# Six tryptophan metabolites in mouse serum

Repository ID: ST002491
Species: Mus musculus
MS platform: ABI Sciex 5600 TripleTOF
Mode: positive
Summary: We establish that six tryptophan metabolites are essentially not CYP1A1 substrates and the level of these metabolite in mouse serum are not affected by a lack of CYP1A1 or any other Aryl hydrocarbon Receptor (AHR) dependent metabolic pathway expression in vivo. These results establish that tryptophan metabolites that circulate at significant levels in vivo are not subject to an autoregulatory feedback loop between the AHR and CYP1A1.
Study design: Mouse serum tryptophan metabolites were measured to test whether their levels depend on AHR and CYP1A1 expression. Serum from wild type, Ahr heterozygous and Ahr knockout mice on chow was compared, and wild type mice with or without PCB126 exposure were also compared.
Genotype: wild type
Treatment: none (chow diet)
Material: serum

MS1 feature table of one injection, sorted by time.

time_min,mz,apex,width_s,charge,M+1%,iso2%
2.20,316.1367,1.5e3,16,-,-,-
2.20,202.9510,1.4e2,41,-,-,-
2.20,313.1411,1.3e2,16,-,-,-
2.25,367.1494,1.5e3,10,1,26,-
2.25,297.1027,4.4e2,8,-,-,-
2.25,323.1226,1.1e2,16,-,-,-
2.25,162.1110,1.1e2,39,-,-,-
2.25,72.9364,9.2e1,49,-,-,-
2.29,113.9631,3.5e2,44,-,-,-
2.29,307.5845,2.1e2,13,-,-,-
2.29,309.2041,1.8e2,39,-,-,-
2.29,281.0738,1.8e2,16,-,-,-
2.29,413.2639,1.6e2,16,-,-,-
2.29,332.0941,1.5e2,18,-,-,-
2.29,339.0781,1.5e2,16,-,-,-
2.29,278.5717,9.8e1,10,-,-,-
2.29,229.1418,7.5e1,28,-,-,-
2.33,391.2815,4.1e2,52,1,28,-
2.33,131.9291,4.0e2,47,-,-,-
2.33,155.0006,2.8e2,10,-,-,-
2.33,226.0683,2.7e2,10,-,-,-
2.33,144.0648,2.3e2,13,-,-,-
2.33,204.0548,1.4e2,39,-,-,-
2.33,55.9338,1.3e2,49,-,-,-
2.33,115.9635,1.2e2,26,-,-,-
2.33,175.1189,1.1e2,26,-,-,-
2.33,59.0487,9.8e1,78,-,-,-
2.33,322.9998,9.6e1,31,-,-,-
2.33,137.9635,8.8e1,23,-,-,-
2.33,114.0910,8.5e1,26,-,-,-
2.33,85.0279,6.2e1,39,-,-,-
2.38,339.1757,7.8e2,10,-,-,-
2.38,655.1686,7.0e2,16,1,32,-
2.38,203.9713,3.2e2,31,-,-,-
2.38,328.0900,3.2e2,13,-,-,-
2.38,279.0937,1.7e2,18,-,-,-
2.38,98.9834,9.5e1,44,-,-,-
2.38,159.9640,9.1e1,47,-,-,-
2.38,160.1331,9.0e1,28,-,-,-
2.38,262.8892,8.2e1,36,-,-,-
2.42,173.0782,6.8e2,13,-,-,-
2.42,381.0848,2.9e2,10,-,-,-
2.42,87.0430,2.3e2,10,-,-,-
2.42,141.0541,2.1e2,16,-,-,-
2.42,143.9583,1.3e2,36,-,-,-
2.46,249.1443,2.4e2,8,-,-,-
2.46,290.1344,2.2e2,16,-,-,-
2.46,341.0956,1.3e2,13,-,-,-
2.46,249.1835,1.2e2,36,-,-,-
2.46,154.9661,9.6e1,39,-,-,-
2.46,142.9606,8.6e1,16,-,-,-
2.46,132.0758,7.2e1,21,-,-,-
2.51,160.0756,1.3e3,10,-,-,-
2.51,217.1161,1.8e2,16,-,-,-
2.51,195.9140,1.0e2,26,-,-,-
2.51,332.9573,9.7e1,23,-,-,-
2.51,382.8395,9.3e1,23,-,-,-
2.51,265.1300,6.8e1,13,-,-,-
2.51,451.8981,5.7e1,18,-,-,-
2.51,191.1060,3.7e1,16,-,-,-
2.55,243.0838,8.9e2,13,1,8,-
2.55,97.9682,2.9e2,52,-,-,-
2.55,167.0704,2.0e2,16,-,-,-
2.55,139.0743,1.5e2,10,-,-,-
2.55,174.1483,1.1e2,16,-,-,-
2.55,275.0206,8.5e1,21,-,-,-
2.55,151.0614,8.3e1,10,-,-,-
2.55,196.1068,6.9e1,10,-,-,-
2.55,257.2472,6.1e1,28,-,-,-
2.55,136.9213,5.8e1,18,-,-,-
2.55,177.9484,5.5e1,34,-,-,-
2.55,110.0600,4.1e1,16,-,-,-
2.59,122.0955,1.1e3,10,1,11,-
2.59,230.1391,2.0e2,10,-,-,-
2.59,418.1931,1.7e2,10,-,-,-
2.59,101.0589,1.4e2,10,-,-,-
2.59,385.8278,7.6e1,18,-,-,-
2.59,98.9615,5.3e1,18,-,-,-
2.59,97.0275,4.7e1,13,-,-,-
2.59,131.1170,3.9e1,13,-,-,-
2.64,392.1479,9.6e2,16,-,-,-
2.64,141.9581,9.5e2,47,-,-,-
2.64,113.1066,1.8e2,39,-,-,-
2.64,193.9217,1.8e2,36,-,-,-
2.64,358.2009,1.3e2,39,-,-,-
2.64,102.0906,6.7e1,39,-,-,-
2.64,167.9163,5.4e1,13,-,-,-
2.64,110.0079,5.1e1,16,-,-,-
2.64,53.8436,4.8e1,26,-,-,-
2.64,104.1060,3.7e1,10,-,-,-
2.68,367.1499,9.4e2,13,-,-,-
2.68,204.1231,1.8e2,21,-,-,-
2.68,445.1215,7.4e1,21,-,-,-
2.68,99.9685,5.6e1,21,-,-,-
2.72,194.1170,4.5e2,10,-,-,-
2.72,236.9408,1.6e2,31,-,-,-
2.72,613.1583,1.6e2,16,-,-,-
2.72,210.9229,1.2e2,36,-,-,-
2.72,373.1026,1.1e2,16,-,-,-
2.72,156.9649,8.6e1,36,-,-,-
2.72,182.9615,7.9e1,23,-,-,-
2.72,306.8525,6.5e1,16,-,-,-
2.72,130.0861,6.0e1,28,-,-,-
2.72,145.9532,5.1e1,26,-,-,-
2.72,172.9566,4.9e1,13,-,-,-
2.72,143.0326,3.6e1,23,-,-,-
2.76,192.0655,2.0e3,8,-,-,-
2.76,302.1710,6.0e2,10,-,-,-
2.76,136.0751,5.7e2,8,-,-,-
2.76,211.0574,3.2e2,18,-,-,-
2.76,267.1319,2.4e2,13,-,-,-
2.76,146.0595,2.3e2,16,-,-,-
2.76,310.1760,1.7e2,13,-,-,-
2.76,119.0869,1.0e2,31,-,-,-
2.76,139.9624,7.3e1,28,-,-,-
2.76,207.0763,7.1e1,26,-,-,-
2.76,363.0748,6.3e1,13,-,-,-
2.76,126.9673,3.9e1,16,-,-,-
2.81,243.0840,1.6e3,10,-,-,-
2.81,185.0801,7.1e2,13,-,-,-
2.81,166.0480,3.2e2,8,-,-,-
2.81,172.0968,2.7e2,13,-,-,-
2.81,140.0674,1.9e2,18,-,-,-
2.81,127.0736,1.8e2,23,-,-,-
2.81,477.1071,1.6e2,21,-,-,-
2.85,136.0608,2.4e2,18,-,-,-
2.89,107.0484,1.3e3,8,-,-,-
2.89,308.0865,5.4e2,18,-,-,-
2.94,325.0535,4.9e2,8,-,-,-
2.94,121.0645,2.1e2,16,-,-,-
2.94,171.0641,1.2e2,31,-,-,-
2.98,128.9516,3.7e2,16,-,-,-
2.98,55.0111,1.9e2,26,-,-,-
2.98,120.0439,1.6e2,18,-,-,-
2.98,117.9339,1.6e2,8,-,-,-
2.98,239.0922,1.5e2,21,-,-,-
2.98,115.9630,1.0e2,34,-,-,-
3.02,373.1594,8.8e2,13,1,17,-
3.02,253.1168,2.7e2,10,-,-,-
3.07,168.0631,2.0e3,13,-,-,-
3.07,350.1233,6.7e2,18,-,-,-
3.07,382.0765,1.7e2,26,-,-,-
3.07,60.0441,7.0e1,31,-,-,-
3.11,263.0904,2.0e3,18,-,-,-
3.11,205.0152,1.6e3,8,-,-,-
3.11,297.1446,1.5e3,8,-,-,-
3.11,127.0725,1.4e3,8,-,-,-
3.11,332.0968,1.4e2,36,-,-,-
3.11,341.0945,9.8e1,18,-,-,-
3.15,506.1049,1.5e2,16,-,-,-
3.15,116.0701,9.1e1,28,-,-,-
3.20,185.0802,1.6e3,18,-,-,-
3.20,359.1911,1.4e3,18,1,22,-
3.20,255.0587,1.5e2,23,-,-,-
3.24,356.0745,1.9e2,21,-,-,-
3.24,180.0623,1.2e2,13,-,-,-
3.24,464.9741,7.7e1,18,-,-,-
3.24,243.1326,6.6e1,13,-,-,-
3.28,155.0698,9.9e2,8,-,-,-
3.28,173.0801,2.6e2,10,-,-,-
3.28,158.0805,1.5e2,10,-,-,-
3.28,114.0902,9.5e1,26,-,-,-
3.28,195.1023,6.0e1,18,-,-,-
3.28,98.9836,5.3e1,16,-,-,-
3.33,128.9497,7.6e1,21,-,-,-
3.37,199.0944,4.9e2,16,-,-,-
3.37,353.9715,1.2e2,13,-,-,-
3.37,190.9326,1.0e2,18,-,-,-
3.37,262.8857,9.3e1,16,-,-,-
3.37,177.9488,8.6e1,16,-,-,-
3.37,313.8668,8.6e1,10,-,-,-
3.37,156.9645,8.0e1,16,-,-,-
3.41,210.9226,1.5e2,18,-,-,-
3.41,234.9462,1.4e2,21,-,-,-
3.41,208.9422,1.4e2,18,-,-,-
3.41,308.0869,1.2e2,21,-,-,-
3.41,233.9819,1.0e2,18,-,-,-
3.41,168.0722,9.6e1,16,-,-,-
3.41,182.9620,8.0e1,18,-,-,-
3.41,202.9508,6.8e1,18,-,-,-
3.46,412.1709,1.2e3,13,-,-,-
3.46,199.0566,4.7e2,13,-,-,-
3.46,236.9450,1.4e2,18,-,-,-
3.46,72.9365,1.3e2,67,-,-,-
3.46,114.9703,1.1e2,83,-,-,-
3.46,332.9561,9.4e1,16,-,-,-
3.46,380.1411,8.2e1,18,-,-,-
3.46,142.9587,6.4e1,18,-,-,-
3.46,133.9271,5.9e1,18,-,-,-
3.46,139.9632,5.3e1,18,-,-,-
3.50,243.0831,9.7e2,8,-,-,-
3.50,139.0743,4.0e2,8,-,-,-
3.50,157.0844,2.6e2,18,-,-,-
3.50,194.0820,2.4e2,18,-,-,-
3.50,436.3401,2.2e2,10,-,-,-
3.50,186.9563,1.4e2,54,-,-,-
3.50,161.0948,1.3e2,16,-,-,-
3.50,195.9143,1.2e2,18,-,-,-
3.50,187.0703,9.4e1,23,-,-,-
3.54,129.0537,1.4e2,21,-,-,-
